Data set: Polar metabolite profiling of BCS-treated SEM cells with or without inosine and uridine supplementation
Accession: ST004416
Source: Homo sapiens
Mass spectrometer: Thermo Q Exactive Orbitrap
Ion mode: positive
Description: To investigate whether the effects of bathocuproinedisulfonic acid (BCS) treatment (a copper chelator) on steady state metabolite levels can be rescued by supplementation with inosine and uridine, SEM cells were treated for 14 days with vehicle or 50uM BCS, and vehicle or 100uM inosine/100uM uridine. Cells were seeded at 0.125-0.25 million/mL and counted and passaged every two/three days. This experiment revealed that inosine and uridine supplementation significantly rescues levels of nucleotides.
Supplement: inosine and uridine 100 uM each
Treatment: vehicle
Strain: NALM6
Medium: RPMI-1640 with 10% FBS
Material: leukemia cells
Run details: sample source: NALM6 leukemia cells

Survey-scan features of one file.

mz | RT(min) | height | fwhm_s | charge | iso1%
526.022 | 4.76 | 1.6e5 | 6 | - | -
281.159 | 4.76 | 1.5e5 | 6 | - | -
87.399 | 4.76 | 1.4e5 | 15 | - | -
260.076 | 4.76 | 1.2e5 | 38 | - | -
449.969 | 4.76 | 1.2e5 | 6 | - | -
263.149 | 4.76 | 1.1e5 | 6 | - | -
261.130 | 4.76 | 1.1e5 | 16 | - | -
141.123 | 4.76 | 1.1e5 | 7 | - | -
149.064 | 4.76 | 1.1e5 | 8 | - | -
407.000 | 4.76 | 9.5e4 | 15 | - | -
445.176 | 4.76 | 8.1e4 | 10 | - | -
144.982 | 4.78 | 9.3e5 | 88 | - | -
146.081 | 4.78 | 6.1e5 | 15 | - | -
162.076 | 4.78 | 4.9e5 | 13 | - | -
328.160 | 4.78 | 4.5e5 | 10 | - | -
131.081 | 4.78 | 2.8e5 | 32 | - | -
256.175 | 4.78 | 2.3e5 | 33 | - | -
155.081 | 4.78 | 2.3e5 | 69 | - | -
287.232 | 4.78 | 2.3e5 | 16 | - | -
119.085 | 4.78 | 1.6e5 | 26 | - | -
189.087 | 4.78 | 1.2e5 | 15 | - | -
322.295 | 4.78 | 1.1e5 | 81 | - | -
129.066 | 4.78 | 1.0e5 | 55 | - | -
766.571 | 4.78 | 9.0e4 | 15 | - | -
164.092 | 4.80 | 5.0e5 | 26 | - | -
264.079 | 4.80 | 3.6e5 | 21 | - | -
560.045 | 4.80 | 3.4e5 | 10 | - | -
283.038 | 4.80 | 3.4e5 | 28 | - | -
200.165 | 4.80 | 1.5e5 | 89 | - | -
567.063 | 4.80 | 1.5e5 | 12 | - | -
165.087 | 4.80 | 1.5e5 | 18 | - | -
133.099 | 4.80 | 1.5e5 | 39 | - | -
190.107 | 4.80 | 1.3e5 | 68 | - | -
584.858 | 4.80 | 1.3e5 | 7 | - | -
154.050 | 4.80 | 1.2e5 | 31 | - | -
792.552 | 4.80 | 1.0e5 | 6 | - | -
298.096 | 4.80 | 9.8e4 | 10 | - | -
196.126 | 4.80 | 8.9e4 | 9 | - | -
219.097 | 4.82 | 5.6e5 | 26 | - | -
287.087 | 4.82 | 2.6e5 | 15 | - | -
118.051 | 4.82 | 1.8e5 | 17 | - | -
108.044 | 4.82 | 1.8e5 | 47 | - | -
118.120 | 4.82 | 1.7e5 | 13 | - | -
132.142 | 4.82 | 1.3e5 | 23 | - | -
132.061 | 4.82 | 1.2e5 | 12 | - | -
170.045 | 4.82 | 1.2e5 | 15 | - | -
577.413 | 4.82 | 1.2e5 | 80 | - | -
123.080 | 4.82 | 1.1e5 | 37 | - | -
403.118 | 4.82 | 1.1e5 | 9 | - | -
118.091 | 4.84 | 3.2e5 | 13 | - | -
459.070 | 4.84 | 1.8e5 | 17 | - | -
738.949 | 4.84 | 1.4e5 | 8 | - | -
90.547 | 4.84 | 1.2e5 | 23 | - | -
748.576 | 4.84 | 1.1e5 | 13 | - | -
290.268 | 4.84 | 1.0e5 | 45 | - | -
227.102 | 4.84 | 1.0e5 | 33 | - | -
277.199 | 4.84 | 8.9e4 | 8 | - | -
195.123 | 4.86 | 8.9e5 | 38 | - | -
112.050 | 4.86 | 5.5e5 | 20 | - | -
604.353 | 4.86 | 2.5e5 | 13 | - | -
71.939 | 4.86 | 2.5e5 | 8 | - | -
289.072 | 4.86 | 2.5e5 | 21 | - | -
87.399 | 4.86 | 1.7e5 | 17 | - | -
84.620 | 4.86 | 1.5e5 | 70 | - | -
166.107 | 4.86 | 1.2e5 | 13 | - | -
240.069 | 4.86 | 1.1e5 | 6 | - | -
240.152 | 4.86 | 1.1e5 | 37 | - | -
750.540 | 4.86 | 1.0e5 | 15 | - | -
120.044 | 4.86 | 9.5e4 | 10 | - | -
380.167 | 4.87 | 3.5e5 | 91 | 1 | 21
815.632 | 4.87 | 1.6e5 | 45 | 1 | 58
773.586 | 4.87 | 1.4e5 | 37 | - | -
798.634 | 4.87 | 1.3e5 | 35 | - | -
766.533 | 4.87 | 1.3e5 | 43 | - | -
795.607 | 4.87 | 1.2e5 | 23 | - | -
400.305 | 4.87 | 1.2e5 | 10 | - | -
194.085 | 4.87 | 1.2e5 | 10 | - | -
540.331 | 4.87 | 1.1e5 | 8 | - | -
380.336 | 4.87 | 9.7e4 | 29 | - | -
719.541 | 4.87 | 9.7e4 | 9 | - | -
203.055 | 4.87 | 8.8e4 | 16 | - | -
129.105 | 4.89 | 9.6e5 | 13 | - | -
123.092 | 4.89 | 6.0e5 | 15 | - | -
158.045 | 4.89 | 2.2e5 | 18 | - | -
211.169 | 4.89 | 1.9e5 | 53 | - | -
128.045 | 4.89 | 1.2e5 | 13 | - | -
72.050 | 4.89 | 1.2e5 | 67 | - | -
368.425 | 4.89 | 1.1e5 | 9 | - | -
216.196 | 4.89 | 1.0e5 | 24 | - | -
284.134 | 4.89 | 1.0e5 | 28 | - | -
128.058 | 4.89 | 1.0e5 | 8 | - | -
270.315 | 4.91 | 2.7e5 | 48 | - | -
192.138 | 4.91 | 2.2e5 | 65 | - | -
650.467 | 4.91 | 1.5e5 | 55 | - | -
707.540 | 4.91 | 1.3e5 | 60 | - | -
314.146 | 4.91 | 1.1e5 | 26 | - | -
269.211 | 4.91 | 1.0e5 | 24 | - | -
461.207 | 4.91 | 9.7e4 | 18 | - | -
172.116 | 4.91 | 8.3e4 | 8 | - | -
814.630 | 4.93 | 2.9e5 | 59 | - | -
